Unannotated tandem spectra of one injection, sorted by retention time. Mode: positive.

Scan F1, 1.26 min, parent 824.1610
150.066/48 157.135/60 203.137/313 204.087/101 205.136/80 217.076/48 265.097/47 341.188/56 347.094/88 414.160/53 479.060/90 622.032/1000 623.037/186 623.959/52 642.529/51

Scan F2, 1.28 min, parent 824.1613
85.029/60 168.048/60 198.053/54 199.108/54 203.054/70 203.136/497 204.143/79 213.126/62 230.128/76 235.088/58 293.066/55 351.196/53 455.991/60 480.181/61 557.665/64 622.030/1000 623.028/246

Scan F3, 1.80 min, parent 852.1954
86.100/100 87.102/39 147.073/49 186.163/35 204.090/33 215.138/34 219.037/47 229.117/55 229.156/490 230.161/53 231.173/1000 232.049/38 232.176/127 251.096/35 303.216/40 311.155/35 365.118/39 370.211/36 418.106/39 464.135/38 622.031/133

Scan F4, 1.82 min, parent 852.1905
168.069/92 185.166/80 204.076/59 229.154/1000 230.064/69 230.113/65 231.169/980 232.172/157 233.146/86 270.147/58 312.118/59 346.209/56 395.068/55 622.031/226 623.030/75 697.252/59 765.575/59

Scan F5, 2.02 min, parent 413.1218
84.046/70 94.066/48 114.062/46 120.999/47 121.074/59 129.103/80 130.052/67 132.083/71 136.062/1000 137.052/67 137.077/65 140.073/58 159.092/213 162.019/120 164.018/50 173.094/50 190.054/53 200.043/92 216.118/48 249.103/50 255.144/47 272.042/47

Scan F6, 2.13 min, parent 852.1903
177.054/52 181.053/47 185.163/70 200.145/44 204.068/45 204.089/66 229.152/49 231.169/1000 232.172/180 233.145/134 247.102/51 276.020/49 411.298/59 446.147/56 467.249/57 531.305/49 607.887/48 622.029/444 623.023/45

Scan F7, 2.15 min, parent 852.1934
86.097/36 133.100/32 168.063/29 185.163/65 203.173/27 204.086/50 229.156/37 231.169/1000 232.057/35 232.139/34 232.175/200 256.084/30 265.082/28 275.100/34 548.320/27 557.197/32 622.026/175 623.025/42 623.059/46

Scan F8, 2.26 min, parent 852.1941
86.097/102 118.088/66 185.165/69 204.087/51 229.158/67 230.156/29 231.128/45 231.169/1000 232.174/134 233.145/27 252.110/28 292.107/22 622.028/405 623.024/67 624.038/31

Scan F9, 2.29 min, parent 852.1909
86.097/104 116.068/35 185.166/58 186.077/24 204.086/64 213.162/24 229.153/188 230.158/37 231.170/1000 232.174/93 233.154/33 246.143/21 292.103/25 621.964/51 622.027/423 623.034/68

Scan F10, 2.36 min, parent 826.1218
188.069/732 189.074/42 204.086/49 205.094/204 621.912/26 621.950/47 622.029/1000 623.031/172 624.040/22

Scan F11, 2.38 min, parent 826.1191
146.061/29 188.070/623 189.073/67 205.095/187 206.100/32 622.026/1000 623.031/140

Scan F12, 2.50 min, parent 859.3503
145.049/90 163.060/488 168.064/110 173.092/302 186.079/103 204.086/1000 205.091/95 274.139/69 325.115/194 366.139/520 367.141/66 454.220/146 501.265/65 528.188/182 529.195/82 532.259/96 535.249/62 690.243/104 704.347/644 705.351/228 706.357/60 852.304/73

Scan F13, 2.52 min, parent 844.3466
126.056/64 127.036/61 133.046/64 145.051/58 163.061/426 168.070/89 173.095/254 186.083/57 204.089/1000 205.096/60 274.143/108 295.107/145 325.114/162 366.144/111 431.216/62 454.216/67 528.187/155 532.255/82 535.239/51 690.258/73 704.348/291 705.344/207

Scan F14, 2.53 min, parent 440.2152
110.074/540 143.114/442 156.073/91 162.099/104 171.112/325 177.054/142 199.098/182 199.118/206 217.115/1000 218.121/139 221.103/167 227.101/312 227.125/178 239.112/174 267.106/375 336.161/88 354.170/203 355.159/101 356.144/333 357.138/117 396.154/227 424.141/261

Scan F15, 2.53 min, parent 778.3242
138.055/121 145.056/73 163.059/395 168.064/194 173.089/398 174.091/61 186.075/132 204.084/1000 205.090/127 206.090/69 274.139/124 325.108/63 366.131/240 431.205/69 501.220/79 501.264/58 528.190/73 532.258/79 704.339/287 704.409/118 705.284/66 705.353/115

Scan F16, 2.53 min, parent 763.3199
126.054/67 138.056/109 145.051/104 163.059/327 164.065/54 168.070/155 173.093/328 186.078/93 204.086/1000 205.093/82 228.132/57 274.146/149 366.142/184 367.136/52 431.214/81 501.272/88 532.255/128 532.291/95 704.279/77 704.352/207 705.351/104 761.396/85

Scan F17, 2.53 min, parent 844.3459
126.057/188 145.047/159 163.060/327 168.063/130 173.096/266 204.056/165 204.085/1000 205.082/110 265.089/89 274.138/87 295.107/165 366.140/224 367.140/118 501.244/77 528.205/125 532.253/98 532.305/80 535.272/81 704.311/268 704.347/348 704.418/119 705.351/84

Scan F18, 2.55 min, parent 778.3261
126.054/81 138.055/47 145.051/136 163.061/443 168.067/216 173.093/335 174.099/63 186.079/100 204.089/1000 205.096/99 274.140/108 325.117/52 366.145/236 367.151/69 431.221/60 454.731/59 501.271/67 528.199/63 532.274/117 609.291/45 704.353/426 705.359/115

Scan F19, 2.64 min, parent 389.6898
110.071/447 129.105/196 130.090/203 136.076/297 143.120/202 167.077/304 175.094/348 197.100/199 197.128/211 199.108/271 212.124/226 213.092/220 215.138/1000 216.143/245 221.102/304 227.103/229 230.137/718 231.095/270 267.115/302 307.159/420 355.178/259 356.145/202

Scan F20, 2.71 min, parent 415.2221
110.071/25 136.076/25 141.102/26 147.111/25 155.081/107 156.088/37 156.103/27 175.118/35 183.078/29 183.112/41 183.146/52 185.162/23 187.107/1000 188.111/102 189.085/28 201.124/326 202.127/53 203.102/28 212.107/50 213.161/25 229.123/36 229.151/120

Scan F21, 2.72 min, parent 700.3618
141.067/123 157.137/144 185.127/299 186.086/351 217.118/1000 237.122/181 243.109/114 259.175/145 283.103/137 297.105/106 299.168/177 300.129/286 313.149/97 314.132/137 331.161/476 370.207/234 439.230/248 467.223/274 468.224/98 484.246/453 485.255/102 700.358/229

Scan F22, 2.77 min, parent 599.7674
136.076/1000 137.080/164 163.057/83 173.050/95 203.068/185 204.084/143 213.125/254 217.084/110 227.133/85 234.146/130 235.140/225 255.145/101 263.138/147 274.089/158 312.184/100 338.132/90 348.119/538 349.115/154 362.196/184 366.129/443 367.135/172 465.175/98

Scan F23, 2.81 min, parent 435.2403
102.056/99 110.073/91 129.102/121 140.071/151 147.111/98 159.077/84 168.066/87 183.148/114 185.092/172 187.072/122 203.104/1000 204.105/121 211.144/243 226.154/84 230.038/118 231.098/661 244.166/501 302.138/121 325.184/189 341.185/137 358.205/143 396.226/106

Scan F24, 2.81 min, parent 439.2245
110.072/699 136.073/122 143.117/621 162.101/118 169.131/120 171.111/326 190.093/115 199.105/287 215.139/1000 216.142/117 221.103/169 227.104/266 230.043/182 249.097/117 267.108/263 334.184/184 352.198/187 354.174/156 356.143/339 378.138/177 396.151/257 424.145/310

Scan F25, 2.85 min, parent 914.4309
229.155/125 316.193/60 330.144/72 357.152/64 454.169/59 471.194/141 565.202/106 582.228/184 599.253/187 600.263/87 635.209/70 651.249/122 652.240/221 653.240/78 668.275/148 669.264/384 670.267/141 686.289/448 687.289/148 896.433/56 897.422/109 914.434/1000

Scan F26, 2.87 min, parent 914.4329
204.082/112 229.153/299 316.186/211 330.143/115 471.194/168 488.217/162 501.204/119 565.203/164 582.230/315 583.223/116 599.260/320 634.219/113 635.219/120 651.246/143 652.234/375 668.278/189 669.263/674 670.262/255 686.288/597 687.283/361 897.392/134 914.437/1000

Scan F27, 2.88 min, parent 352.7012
84.047/153 84.082/244 86.100/215 110.070/244 129.105/183 136.062/698 143.115/191 144.076/176 147.111/162 156.074/183 158.092/172 159.081/193 159.114/360 160.082/410 175.117/207 183.111/154 199.107/198 209.087/165 211.151/201 220.119/1000 226.155/220 244.164/166

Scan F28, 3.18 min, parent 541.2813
86.097/21 129.100/22 136.076/54 143.120/28 187.144/1000 188.147/121 203.064/36 215.139/232 216.140/21 228.133/23 257.161/44 258.141/56 275.168/64 278.111/41 388.253/24 480.181/37 496.320/22

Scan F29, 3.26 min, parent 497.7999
86.099/319 136.076/332 156.082/172 161.089/175 171.077/210 183.149/245 187.109/415 189.086/315 197.122/172 201.084/172 201.126/272 202.120/170 211.141/318 212.150/163 213.124/1000 215.135/266 217.081/190 217.132/173 249.118/170 284.158/437 428.283/256 495.292/206

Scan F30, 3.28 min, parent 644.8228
169.096/102 173.089/85 186.086/132 186.123/161 197.090/160 214.118/1000 215.122/96 229.115/85 232.139/232 285.158/399 286.162/85 316.114/125 345.220/250 383.155/143 400.184/243 416.256/135 430.150/155 512.194/166 529.230/317 602.325/272 628.290/202 629.316/107

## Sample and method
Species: Mus musculus
Instrument: maXis
Preparation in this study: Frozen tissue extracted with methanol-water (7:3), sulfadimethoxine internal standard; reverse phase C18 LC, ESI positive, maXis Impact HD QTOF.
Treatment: vehicle gavage
Extract: methanol-water (7:3)
Method: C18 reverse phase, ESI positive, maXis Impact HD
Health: healthy
Background: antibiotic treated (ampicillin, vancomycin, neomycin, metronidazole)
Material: caecum
Title: Antibiotic Mice All Tissue
